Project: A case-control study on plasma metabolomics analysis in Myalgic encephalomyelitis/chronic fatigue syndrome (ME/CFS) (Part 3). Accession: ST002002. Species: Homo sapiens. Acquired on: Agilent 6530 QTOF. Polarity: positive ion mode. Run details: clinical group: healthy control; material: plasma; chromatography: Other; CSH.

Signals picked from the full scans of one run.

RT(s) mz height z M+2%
164 500.325 2.4e3 - -
165 414.320 1.2e4 - -
165 300.146 1.0e4 - -
165 524.883 3.1e3 - -
165 283.265 3.1e3 - -
165 381.290 2.7e3 - -
165 498.410 2.7e3 - -
165 540.446 2.6e3 - -
166 228.105 3.4e3 - -
166 441.331 3.1e3 - -
166 276.196 3.2e3 - -
166 283.262 2.7e3 - -
167 496.414 2.5e3 - -
167 520.368 7.6e3 1 -
167 440.218 3.0e3 - -
168 331.280 5.7e3 - -
168 275.276 5.0e3 - -
168 136.068 2.7e3 - -
168 519.370 2.4e3 - -
168 524.886 3.7e3 - -
168 197.175 3.5e3 - -
168 150.104 2.5e3 - -
169 298.273 1.2e4 - -
169 226.211 1.1e4 - -
169 359.315 8.7e3 1 -
169 300.287 4.8e3 - -
169 502.822 4.1e3 - -
169 120.093 3.0e3 - -
169 206.090 3.0e3 - -
169 521.892 2.8e3 - -
169 276.201 2.5e3 - -
169 504.821 2.5e3 - -
169 350.304 1.1e4 - -
169 376.340 7.2e3 - -
169 200.073 6.4e3 - -
169 367.267 6.3e3 - -
169 380.281 6.0e3 - -
169 323.196 5.4e3 - -
169 348.304 4.6e3 - -
169 166.100 4.5e3 - -
169 258.102 4.1e3 - -
169 242.118 4.0e3 - -
169 270.025 2.5e3 - -
170 458.418 3.9e3 - -
170 352.250 2.9e3 - -
170 331.284 5.2e3 - -
171 214.089 2.8e3 - -
172 272.242 6.1e3 - -
172 200.076 3.9e3 - -
172 209.164 1.0e4 - -
172 173.132 5.1e3 - -
172 371.099 4.8e3 - -
173 198.184 1.3e4 - -
173 459.415 1.3e4 1 -
173 270.242 1.1e4 - -
173 454.363 9.4e3 - -
173 191.142 8.3e3 - -
173 554.173 6.0e3 - -
173 444.380 4.9e3 - -
173 771.643 4.7e3 - -
173 368.314 4.2e3 - -
173 555.176 3.9e3 - -
173 192.144 2.9e3 - -
173 329.314 4.0e3 - -
173 250.176 3.8e3 - -
173 560.949 3.7e3 - -
174 378.222 4.7e3 - -
174 267.254 4.4e3 - -
174 283.262 3.5e3 - -
174 377.213 2.7e3 - -
175 253.240 8.1e3 - -
175 391.285 5.5e3 - -
175 338.092 3.9e3 - -
176 387.279 4.8e3 - -
176 228.106 3.8e3 - -
176 381.293 2.5e3 - -
176 446.417 4.2e3 - -
177 432.401 3.8e3 - -
177 162.111 3.4e3 - -
177 426.204 2.7e3 - -
177 909.618 3.7e3 2 -
177 924.015 3.3e3 - -
177 627.103 3.0e3 - -
177 641.774 2.5e3 3 -
177 126.103 2.4e3 - -
178 125.100 9.0e3 - -
178 359.315 8.1e3 - -
178 612.432 7.6e3 - -
178 612.759 7.5e3 - -
178 545.378 7.3e3 1 -
178 602.462 5.7e3 1 -
178 197.173 4.1e3 - -
178 502.820 3.1e3 - -
178 613.093 2.7e3 - -
178 887.609 6.9e3 2 -
179 583.075 1.0e4 - -
179 241.221 1.0e4 - -
179 865.594 1.0e4 2 -
179 597.750 5.9e3 3 -
179 583.743 5.0e3 - -
179 138.126 4.8e3 - -
179 258.100 4.0e3 - -
179 872.626 3.7e3 - -
179 276.196 2.6e3 - -
179 568.732 7.8e3 - -
179 828.602 4.8e3 1 -
179 275.278 4.1e3 - -
179 569.401 2.5e3 - -
180 553.723 1.0e4 3 -
180 208.168 1.2e4 - -
180 539.047 1.0e4 3 -
180 771.643 9.9e3 - -
180 198.184 8.0e3 - -
180 454.359 5.1e3 - -
180 250.176 4.0e3 - -
181 524.373 1.1e4 3 -
181 908.197 9.2e3 - -
181 310.309 4.6e3 - -
181 509.699 5.3e3 3 -
181 165.111 5.3e3 - -
181 178.121 5.0e3 - -
181 530.906 3.2e3 - -
181 153.137 3.1e3 - -
181 1493.026 3.1e3 1 -
181 214.092 3.0e3 - -
181 308.208 3.0e3 - -
181 952.517 3.0e3 1 -
181 162.117 2.8e3 - -
181 283.259 2.7e3 - -
181 150.025 2.4e3 - -
182 369.347 1.3e4 - -
182 532.901 1.3e4 1 -
182 520.885 1.2e4 - -
182 713.595 1.2e4 - -
182 380.278 1.2e4 - -
182 484.265 9.2e3 - -
182 719.560 6.9e3 - -
182 508.864 6.2e3 1 -
182 270.021 4.0e3 - -
182 695.598 3.8e3 - -
182 580.488 3.1e3 - -
182 773.167 3.0e3 - -
182 140.071 2.8e3 - -
182 598.482 2.7e3 - -
182 381.289 5.4e3 - -
182 352.247 4.9e3 - -
182 1448.993 4.7e3 1 -
182 464.328 4.1e3 - -
182 1405.978 3.0e3 1 -
182 573.926 2.7e3 - -
182 402.351 2.7e3 - -
182 519.384 2.6e3 - -
182 159.036 2.5e3 - -
182 607.977 2.5e3 - -
182 338.234 2.4e3 - -
183 587.945 2.7e3 - -
183 702.580 2.4e3 - -
183 418.386 8.5e3 - -
183 1360.942 5.3e3 1 -
183 139.118 5.2e3 - -
183 258.097 3.4e3 - -
183 554.455 3.2e3 - -
184 404.371 6.8e3 1 -
184 1316.919 5.7e3 1 46
184 355.281 4.3e3 - -
184 275.273 4.3e3 - -
184 552.402 4.0e3 - -
184 592.945 3.3e3 - -
184 783.499 2.6e3 - -
184 212.195 1.3e4 - -
184 1272.892 8.1e3 1 33
184 240.226 5.3e3 - -
184 146.154 3.3e3 - -
184 678.472 3.1e3 - -
185 1228.866 8.5e3 1 -
185 275.276 5.1e3 - -
185 241.221 1.1e4 - -
185 1184.844 1.1e4 1 33
185 559.948 8.3e3 - -
185 453.230 4.7e3 - -
185 474.417 3.3e3 - -
185 159.028 2.5e3 - -
186 1140.815 1.2e4 1 -
186 122.062 1.2e4 - -
186 253.239 9.8e3 1 -
186 359.315 8.5e3 - -
186 228.204 6.9e3 - -
186 166.099 4.2e3 - -
186 205.189 3.6e3 - -
186 376.341 6.4e3 - -
186 331.282 4.6e3 - -
186 250.986 3.9e3 - -
186 502.823 3.5e3 - -
187 536.908 5.5e3 1 -
187 560.403 4.9e3 - -
187 560.947 4.0e3 - -
187 162.118 2.6e3 - -
188 352.251 4.0e3 - -
188 162.122 3.0e3 - -
188 214.090 2.7e3 - -
188 246.240 2.4e3 - -
188 371.314 8.4e3 - -
188 533.905 6.9e3 - -
188 384.317 4.5e3 - -
188 228.107 3.8e3 - -
188 537.208 3.0e3 - -
188 600.887 3.0e3 - -
189 300.146 8.2e3 - -
189 614.903 6.5e3 - -
189 230.138 6.4e3 - -
189 140.072 6.1e3 - -
189 351.257 3.6e3 - -
189 379.239 3.3e3 - -
189 479.250 1.2e4 - -
189 393.293 8.4e3 - -
189 631.930 8.2e3 1 -
189 875.174 6.0e3 1 -
189 481.249 5.3e3 - -
189 733.113 4.2e3 1 -
189 265.251 4.1e3 - -
189 597.165 3.9e3 - -
189 518.887 3.1e3 - -
189 283.262 3.0e3 - -
189 842.631 2.6e3 - -
189 617.918 2.5e3 - -
189 330.333 2.4e3 - -
190 819.595 1.2e4 1 -
190 258.100 5.1e3 - -
190 270.022 4.8e3 - -
190 521.891 3.9e3 - -
190 592.951 3.8e3 - -
190 151.096 4.8e3 - -
190 165.113 4.8e3 - -
190 300.287 4.3e3 - -
190 457.362 2.8e3 - -
190 534.906 2.7e3 - -
190 539.906 2.4e3 - -
191 411.338 3.6e3 - -
191 494.409 3.1e3 - -
191 931.203 2.5e3 - -
191 340.392 1.1e4 - -
191 464.371 6.0e3 - -
191 200.075 4.3e3 - -
191 750.558 2.4e3 1 -
192 788.608 1.3e4 - -
192 595.501 3.6e3 - -
192 744.583 1.1e4 1 -
192 439.214 8.2e3 - -
192 267.254 4.3e3 - -
193 153.134 2.8e3 - -
193 548.924 6.2e3 - -
193 354.344 4.7e3 - -
193 138.125 3.7e3 - -
193 283.262 2.9e3 - -
194 444.361 8.8e3 - -
194 397.413 3.8e3 - -
194 480.395 8.1e3 - -
194 656.528 7.8e3 1 19
194 242.120 5.3e3 - -
194 197.175 4.5e3 - -
194 362.333 3.9e3 - -
194 545.929 3.7e3 - -
194 205.188 3.5e3 - -
194 518.883 3.3e3 - -
194 196.135 2.6e3 - -
195 489.311 8.2e3 - -
195 551.928 6.8e3 - -
195 331.282 4.9e3 - -
195 206.092 3.9e3 - -
195 695.487 3.6e3 - -
195 302.143 3.3e3 - -
195 459.395 2.9e3 - -
195 186.992 2.6e3 - -
195 693.485 2.4e3 - -
195 612.503 8.0e3 1 -
195 590.432 7.8e3 - -
195 695.145 5.9e3 1 -
195 323.196 3.8e3 - -
195 272.262 3.1e3 - -
195 680.475 3.1e3 - -
195 476.370 2.7e3 - -
195 504.831 2.6e3 - -
195 1011.686 2.4e3 - -
196 376.342 1.0e4 1 -
196 666.129 5.4e3 - -
196 659.480 5.0e3 - -
196 465.377 3.3e3 - -
196 376.339 1.2e4 1 -
196 967.662 6.0e3 2 -
196 267.255 4.3e3 - -
196 276.196 3.3e3 - -
196 460.435 2.7e3 - -
197 636.448 9.7e3 3 -
197 568.474 6.7e3 1 -
197 945.648 5.8e3 2 -
197 651.459 5.7e3 3 -
197 383.317 3.1e3 - -
197 341.304 2.8e3 - -
197 199.172 2.7e3 - -
197 621.769 9.5e3 3 -
197 923.636 9.3e3 2 -
197 568.380 4.5e3 1 -
198 607.091 1.3e4 3 -
198 901.622 1.3e4 2 -
198 445.368 4.0e3 - -
198 596.416 2.5e3 - -
198 336.323 8.1e3 - -
198 615.445 3.7e3 - -
198 607.967 2.6e3 - -
199 593.435 6.7e3 - -
199 380.353 3.9e3 - -
199 440.220 2.9e3 - -
200 549.406 5.2e3 - -
200 153.137 3.2e3 - -
200 350.300 6.7e3 - -
200 548.926 5.9e3 - -
200 593.947 3.8e3 - -
200 360.319 3.5e3 - -
200 1609.114 2.8e3 - -
200 414.262 2.6e3 - -
201 544.922 4.2e3 - -
201 502.822 4.0e3 - -
201 430.370 3.0e3 - -
201 562.950 1.1e4 - -
201 1521.057 4.4e3 1 43
201 440.214 3.5e3 - -
201 242.224 2.6e3 - -
201 254.822 2.4e3 - -
202 1477.027 5.4e3 1 41
202 267.252 5.2e3 - -
202 165.115 3.5e3 - -
202 536.908 3.2e3 1 -
202 505.379 2.5e3 - -
202 504.366 7.7e3 - -
202 606.973 4.2e3 - -
202 750.550 3.8e3 - -
202 489.690 3.2e3 3 -
203 1433.000 6.5e3 1 52
203 250.986 4.1e3 - -
203 504.819 3.0e3 - -
203 1388.976 8.4e3 1 38
203 242.120 3.6e3 - -
203 705.981 2.4e3 - -
204 239.148 3.3e3 - -
204 1344.948 1.2e4 1 37
204 501.457 3.9e3 - -
204 504.827 3.4e3 - -
204 458.399 3.1e3 - -
204 272.254 3.0e3 - -
204 614.415 2.7e3 - -
205 1301.927 1.2e4 1 -
205 136.064 3.7e3 - -
206 566.411 1.3e4 - -
206 167.034 7.2e3 - -
206 565.403 3.4e3 - -
206 206.091 3.2e3 - -
206 261.146 1.3e4 - -
206 691.417 8.0e3 1 -
206 429.241 5.9e3 - -
206 449.333 4.3e3 - -
206 490.385 2.5e3 - -
207 610.434 4.7e3 1 -
207 302.149 3.5e3 - -
208 458.420 7.1e3 1 -
208 228.105 4.8e3 - -
208 472.431 4.4e3 - -
208 323.199 2.7e3 - -
208 440.219 2.7e3 - -
209 1082.803 6.7e3 - -
210 425.445 1.3e4 1 -
210 197.176 4.3e3 - -
210 206.088 3.0e3 - -
210 460.431 3.3e3 - -
210 276.201 2.6e3 - -
211 750.560 3.1e3 - -
211 272.259 2.8e3 - -
211 219.206 2.7e3 - -
211 390.355 6.5e3 - -
211 269.248 2.7e3 - -
211 664.506 2.4e3 2 -
212 255.236 5.3e3 - -
212 395.311 4.4e3 - -
212 151.097 4.0e3 - -
212 504.822 3.1e3 - -
212 253.239 1.1e4 - -
212 153.136 3.7e3 - -
212 242.223 2.9e3 - -
213 496.481 4.5e3 - -
213 453.227 5.6e3 - -
213 242.124 3.9e3 - -
213 409.377 3.6e3 - -
213 239.148 3.3e3 - -
213 152.048 3.3e3 - -
214 461.864 2.6e3 2 -
214 200.073 3.8e3 - -
214 136.068 3.5e3 - -
214 440.215 3.4e3 - -
215 364.355 1.0e4 1 -
215 451.460 5.6e3 - -
215 178.121 4.6e3 - -
